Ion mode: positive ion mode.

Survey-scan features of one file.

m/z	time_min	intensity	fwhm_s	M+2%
568.538	16.41	6.9e1	11	-
678.623	16.41	4.9e1	4	-
676.622	16.41	4.6e1	16	-
441.293	16.41	3.9e1	5	-
595.560	16.41	3.5e1	2	-
794.518	16.41	3.2e1	5	-
215.123	16.41	3.2e1	5	-
146.981	16.41	3.2e1	11	-
580.535	16.42	7.5e1	4	-
618.548	16.42	6.1e1	5	-
639.174	16.42	4.7e1	7	-
662.602	16.42	4.4e1	4	-
609.569	16.42	3.9e1	4	-
635.581	16.42	3.6e1	7	-
617.108	16.42	3.3e1	5	-
686.600	16.42	2.8e1	6	-
647.590	16.42	2.6e1	4	-
498.481	16.42	2.5e1	4	-
632.068	16.42	1.4e1	3	-
443.313	16.42	1.4e1	4	-
441.278	16.43	5.1e1	5	-
621.567	16.43	4.4e1	11	-
548.473	16.43	4.2e1	9	-
617.522	16.43	3.4e1	5	-
520.451	16.43	3.1e1	6	-
103.962	16.43	2.1e1	8	-
487.329	16.43	1.8e1	5	-
616.094	16.44	5.5e1	9	-
524.487	16.44	5.3e1	5	-
664.613	16.44	4.8e1	5	-
623.587	16.44	3.6e1	16	-
603.518	16.44	3.1e1	5	-
721.541	16.44	2.6e1	8	-
506.432	16.44	2.0e1	7	-
616.529	16.45	5.0e1	12	-
658.578	16.45	3.9e1	6	-
618.105	16.45	2.0e1	6	-
720.689	16.45	1.6e1	5	-
662.612	16.46	5.2e1	23	-
570.547	16.46	3.4e1	13	-
651.606	16.46	2.5e1	5	-
654.552	16.46	2.0e1	4	-
538.492	16.46	4.5e1	4	-
644.575	16.46	3.8e1	5	-
265.952	16.46	2.6e1	10	-
397.269	16.46	2.0e1	3	-
720.675	16.46	1.7e1	7	-
495.435	16.46	1.5e1	5	-
171.152	16.46	1.3e1	3	-
749.486	16.47	7.5e1	4	-
593.535	16.47	4.4e1	3	-
470.449	16.47	1.8e1	6	-
497.460	16.47	1.4e1	9	-
596.577	16.48	5.4e1	2	-
692.662	16.48	2.9e1	9	-
808.490	16.48	2.8e1	4	-
539.493	16.48	2.7e1	6	-
679.615	16.48	2.6e1	6	-
606.558	16.49	6.9e1	7	-
705.464	16.49	6.7e1	5	-
591.530	16.49	4.3e1	9	-
540.508	16.49	4.2e1	11	-
229.136	16.49	3.9e1	12	-
674.606	16.49	3.8e1	6	-
663.614	16.49	3.0e1	5	-
678.630	16.49	3.0e1	5	-
556.535	16.49	2.9e1	4	-
661.602	16.49	2.3e1	5	-
528.503	16.49	1.9e1	4	-
602.526	16.50	4.8e1	17	-
581.538	16.50	4.4e1	10	-
652.617	16.50	4.2e1	4	-
595.564	16.50	3.7e1	4	-
642.555	16.50	3.2e1	4	-
666.631	16.50	3.2e1	6	-
628.534	16.50	2.7e1	5	-
523.470	16.50	2.2e1	5	-
492.420	16.50	1.6e1	6	-
136.029	16.50	1.4e1	3	-
590.527	16.51	6.2e1	9	-
576.504	16.51	5.8e1	8	-
273.158	16.51	3.8e1	9	-
688.614	16.51	3.8e1	13	-
506.440	16.51	2.5e1	10	-
647.586	16.51	2.5e1	5	-
661.444	16.52	6.6e1	3	-
596.560	16.52	5.7e1	2	-
630.552	16.52	4.9e1	7	-
586.488	16.52	2.9e1	4	-
546.454	16.52	2.7e1	6	-
604.536	16.52	6.6e1	10	-
550.493	16.52	4.7e1	11	-
569.542	16.52	3.7e1	5	-
304.958	16.52	1.9e1	4	-
170.093	16.52	1.3e1	5	-
575.489	16.53	2.4e1	9	-
627.511	16.53	2.4e1	4	-
536.481	16.54	4.3e1	7	-
605.549	16.54	3.3e1	6	-
675.596	16.54	3.0e1	6	-
689.623	16.54	2.3e1	3	-
629.527	16.54	2.3e1	6	-
304.965	16.54	1.3e1	3	-
617.413	16.55	6.0e1	5	-
610.568	16.55	5.4e1	3	-
265.953	16.55	4.9e1	3	-
226.951	16.55	3.9e1	7	-
572.470	16.55	2.7e1	5	-
182.191	16.55	2.4e1	17	-
638.610	16.56	4.6e1	3	-
593.533	16.56	3.8e1	4	-
522.474	16.56	2.9e1	5	-
603.521	16.56	2.8e1	4	-
722.557	16.56	2.1e1	5	-
170.098	16.56	1.5e1	6	-
527.491	16.56	1.4e1	4	-
592.545	16.57	7.0e1	6	-
690.629	16.57	4.2e1	4	-
668.587	16.57	2.4e1	8	-
673.574	16.57	1.8e1	5	-
399.283	16.57	1.7e1	6	-
630.544	16.57	5.2e1	7	-
273.164	16.57	3.4e1	15	-
510.467	16.57	3.2e1	5	-
534.470	16.57	3.1e1	4	-
525.490	16.57	2.8e1	6	-
496.446	16.57	2.2e1	7	-
558.458	16.57	2.0e1	4	-
547.453	16.57	2.0e1	9	-
612.603	16.57	1.9e1	5	-
679.654	16.57	1.7e1	5	-
676.620	16.58	4.6e1	9	-
642.553	16.58	2.9e1	4	-
617.535	16.58	2.4e1	6	-
645.586	16.58	1.6e1	3	-
430.899	16.58	1.6e1	6	-
740.654	16.58	1.4e1	5	-
596.577	16.59	4.7e1	4	-
624.592	16.59	4.4e1	6	-
565.517	16.59	3.9e1	7	-
688.626	16.59	3.8e1	3	-
471.298	16.59	2.6e1	11	-
654.546	16.59	2.4e1	4	-
529.370	16.60	5.4e1	4	-
485.340	16.60	4.7e1	4	-
552.507	16.61	6.6e1	24	-
650.613	16.61	5.2e1	16	-
568.536	16.61	4.9e1	4	-
510.459	16.61	3.0e1	5	-
512.489	16.61	2.7e1	6	-
537.482	16.61	2.7e1	7	-
498.474	16.61	2.4e1	5	-
523.456	16.61	2.2e1	4	-
338.326	16.61	2.2e1	7	-
441.296	16.62	4.8e1	7	-
524.480	16.62	4.3e1	6	-
129.991	16.62	2.4e1	20	-
501.330	16.62	1.6e1	5	-
571.460	16.62	1.5e1	7	-
701.620	16.62	1.5e1	3	-
606.547	16.62	6.8e1	3	-
602.516	16.62	5.2e1	12	-
632.566	16.62	4.8e1	5	-
567.533	16.62	3.8e1	8	-
621.574	16.62	3.2e1	5	-
573.471	16.62	1.9e1	4	-
304.957	16.62	1.8e1	4	-
182.187	16.63	2.7e1	5	-
523.468	16.63	2.0e1	5	-
577.497	16.64	3.5e1	5	-
587.487	16.64	2.6e1	11	-
691.644	16.64	1.6e1	3	-
576.516	16.65	5.5e1	4	-
650.602	16.65	5.2e1	10	-
651.619	16.65	2.6e1	6	-
129.995	16.65	2.4e1	4	-
520.244	16.66	2.1e1	3	-
362.911	16.66	1.9e1	5	-
631.555	16.67	2.1e1	5	-
785.508	16.67	1.9e1	3	-
728.641	16.67	1.7e1	4	-
103.962	16.67	1.7e1	5	-
664.618	16.68	4.1e1	3	-
637.587	16.68	2.9e1	5	-
146.982	16.68	2.8e1	4	-
656.568	16.68	2.6e1	8	-
136.029	16.68	1.8e1	5	-
597.446	16.68	1.3e1	3	-
554.533	16.68	4.4e1	6	-
589.510	16.68	3.7e1	11	-
672.591	16.68	3.6e1	5	-
609.571	16.68	3.3e1	9	-
694.675	16.68	2.2e1	9	-
592.543	16.69	7.4e1	4	-
568.530	16.69	5.7e1	11	-
674.605	16.69	3.6e1	6	-
371.295	16.69	3.4e1	5	-
574.495	16.69	3.2e1	6	-
526.501	16.69	2.9e1	6	-
215.121	16.69	2.9e1	5	-
598.575	16.69	2.3e1	6	-
569.543	16.69	2.1e1	4	-
506.444	16.69	1.9e1	3	-
496.445	16.69	1.8e1	2	-
578.527	16.70	7.1e1	20	-
550.497	16.70	4.6e1	4	-
158.965	16.70	3.9e1	13	-
642.550	16.70	2.6e1	4	-
732.685	16.70	2.6e1	2	-
541.533	16.70	1.6e1	3	-
682.628	16.70	1.5e1	3	-
657.570	16.71	1.7e1	4	-
628.543	16.72	3.4e1	5	-
186.146	16.72	1.8e1	6	-
545.434	16.72	1.8e1	6	-
564.505	16.73	5.7e1	4	-
534.470	16.73	3.3e1	9	-
549.485	16.73	2.8e1	4	-
603.513	16.73	2.4e1	4	-
670.565	16.73	2.0e1	3	-
691.416	16.73	1.5e1	4	-
594.563	16.73	6.9e1	4	-
596.565	16.73	5.1e1	8	-
604.532	16.73	5.1e1	6	-
605.540	16.73	3.7e1	4	-
720.676	16.73	2.1e1	5	-
716.624	16.73	1.9e1	5	-
523.460	16.73	1.6e1	4	-
359.222	16.73	1.5e1	8	-
610.583	16.74	5.6e1	4	-
273.161	16.74	5.0e1	3	-
678.633	16.74	3.3e1	3	-
591.524	16.74	3.3e1	9	-
579.519	16.74	3.2e1	3	-
551.498	16.74	3.1e1	14	-
226.946	16.75	5.1e1	18	-
630.559	16.75	4.7e1	5	-
676.603	16.75	4.5e1	6	-
576.513	16.75	4.3e1	4	-
642.566	16.75	2.8e1	5	-
535.454	16.75	2.7e1	4	-
552.519	16.76	6.0e1	6	-
622.580	16.76	5.9e1	4	-
561.474	16.76	3.2e1	9	-
158.968	16.76	3.0e1	4	-
705.637	16.76	2.1e1	6	-
634.583	16.77	6.7e1	33	-
636.593	16.77	6.1e1	18	-
632.567	16.77	5.8e1	3	-
644.570	16.77	4.4e1	11	-
672.604	16.77	2.8e1	3	-
146.981	16.77	2.8e1	2	-
639.624	16.78	2.1e1	4	-
566.158	16.78	1.8e1	5	-
691.637	16.78	1.6e1	4	-
551.149	16.79	4.8e1	6	-
652.632	16.79	4.5e1	4	-
552.144	16.79	3.9e1	6	-
560.481	16.79	3.8e1	9	-
546.459	16.79	3.0e1	8	-
304.961	16.79	2.6e1	17	-
149.026	16.79	2.2e1	9	-
559.057	16.79	2.0e1	4	-
527.488	16.79	1.5e1	5	-
646.569	16.79	5.3e1	4	-
536.485	16.79	4.4e1	9	-
624.608	16.79	4.3e1	3	-
512.488	16.79	3.4e1	7	-
619.558	16.79	3.2e1	13	-
600.519	16.79	2.8e1	4	-
182.192	16.79	2.5e1	9	-
701.636	16.79	1.9e1	4	-
604.542	16.80	5.9e1	11	-
674.593	16.80	4.4e1	7	-
494.429	16.80	2.3e1	4	-
523.470	16.80	2.2e1	5	-
615.519	16.80	2.2e1	3	-
338.330	16.80	2.2e1	7	-
519.109	16.81	7.2e1	4	-
524.488	16.81	4.5e1	2	-
588.505	16.81	4.0e1	10	-
581.525	16.81	3.5e1	4	-
587.489	16.81	2.7e1	10	-
441.275	16.82	3.8e1	6	-
537.469	16.82	3.6e1	5	-
510.470	16.82	2.8e1	7	-
576.503	16.83	6.3e1	16	-
616.537	16.83	4.6e1	16	-
638.609	16.83	4.3e1	5	-
610.575	16.83	4.0e1	4	-
728.639	16.83	2.0e1	4	-
618.557	16.84	6.2e1	17	-
590.525	16.84	5.9e1	12	-
630.558	16.84	4.4e1	4	-
670.592	16.84	2.9e1	5	-
541.503	16.84	2.0e1	5	-
596.574	16.84	6.3e1	8	-
551.491	16.84	3.4e1	5	-
520.451	16.84	2.7e1	12	-
508.444	16.84	2.6e1	5	-
405.283	16.84	1.3e1	4	-
624.593	16.85	5.6e1	9	-
660.593	16.85	5.6e1	14	-
215.118	16.85	3.6e1	3	-
589.493	16.85	3.6e1	8	-
575.489	16.85	3.3e1	7	-
601.500	16.85	2.7e1	8	-
565.523	16.85	2.6e1	5	-
687.600	16.85	1.7e1	5	-
686.617	16.86	2.8e1	3	-
704.653	16.86	2.5e1	3	-
506.423	16.86	2.1e1	3	-
746.673	16.86	1.3e1	3	-
497.453	16.86	1.3e1	4	-
536.479	16.87	4.3e1	12	-
526.496	16.87	3.8e1	10	-
573.463	16.87	3.4e1	8	-
692.654	16.87	2.9e1	9	-
469.899	16.87	2.1e1	10	-
703.648	16.87	1.7e1	8	-
636.598	16.88	7.0e1	5	-
650.605	16.88	5.6e1	8	-
618.548	16.88	5.5e1	2	-
273.163	16.88	4.4e1	4	-
621.565	16.88	3.8e1	7	-
595.562	16.88	3.5e1	4	-
553.518	16.88	2.8e1	9	-
649.591	16.88	2.8e1	5	-
643.536	16.88	2.7e1	4	-
615.508	16.88	2.7e1	4	-
492.406	16.88	1.6e1	6	-
658.570	16.89	4.5e1	4	-
690.637	16.89	3.6e1	6	-
546.469	16.89	3.0e1	6	-
714.635	16.89	2.3e1	7	-
518.437	16.89	1.4e1	5	-
500.492	16.89	1.4e1	3	-
678.630	16.90	4.2e1	6	-
588.513	16.90	4.0e1	10	-
158.967	16.90	3.9e1	10	-
574.497	16.90	3.7e1	10	-
430.888	16.90	2.4e1	5	-
720.657	16.90	2.2e1	4	-
578.522	16.90	6.5e1	16	-
632.564	16.90	6.4e1	4	-
548.477	16.90	3.9e1	9	-
686.610	16.90	3.2e1	7	-
146.985	16.90	3.1e1	12	-
572.465	16.90	2.5e1	3	-
355.261	16.90	1.7e1	4	-
523.458	16.91	2.2e1	4	-
566.529	16.92	6.0e1	5	-
524.484	16.92	4.2e1	5	-
607.571	16.92	3.5e1	4	-
581.545	16.92	3.3e1	5	-
672.593	16.92	2.6e1	5	-
215.124	16.92	2.4e1	5	-
399.284	16.92	1.5e1	7	-
582.546	16.93	5.5e1	5	-
273.157	16.93	4.9e1	10	-
644.573	16.93	3.8e1	6	-
560.472	16.93	3.5e1	9	-
551.485	16.93	3.1e1	5	-
633.562	16.93	3.0e1	6	-
663.594	16.93	2.9e1	4	-
494.438	16.93	2.2e1	3	-
673.580	16.93	1.9e1	8	-
504.407	16.93	1.4e1	3	-
646.579	16.94	5.1e1	9	-
625.594	16.94	1.8e1	5	-
557.444	16.94	1.8e1	5	-
667.651	16.94	1.6e1	4	-
604.534	16.95	6.1e1	9	-
441.282	16.95	5.4e1	8	-
636.591	16.95	5.2e1	3	102
583.562	16.95	3.2e1	4	-
635.596	16.95	2.8e1	4	-
359.227	16.95	2.2e1	3	-
443.306	16.95	1.9e1	3	-
540.519	16.95	3.5e1	5	-
512.488	16.95	2.9e1	6	-
952.528	16.96	3.7e1	5	-
506.432	16.96	1.5e1	3	-
661.593	16.97	3.0e1	4	-
547.460	16.97	2.8e1	11	-
605.548	16.97	2.4e1	4	-
821.485	16.97	1.9e1	3	-
706.654	16.97	1.8e1	4	-
103.962	16.97	1.6e1	8	-
592.527	16.98	5.0e1	4	-
342.404	16.99	5.1e1	3	-
390.281	16.99	3.4e1	4	-
408.296	17.00	6.2e1	3	-
193.159	17.00	6.0e1	5	-
599.476	17.00	3.1e1	5	-
173.135	17.00	1.7e1	3	-
226.176	17.01	5.4e1	4	-
304.290	17.01	3.6e1	4	-
175.146	17.01	3.4e1	5	-
198.183	17.01	3.3e1	3	-
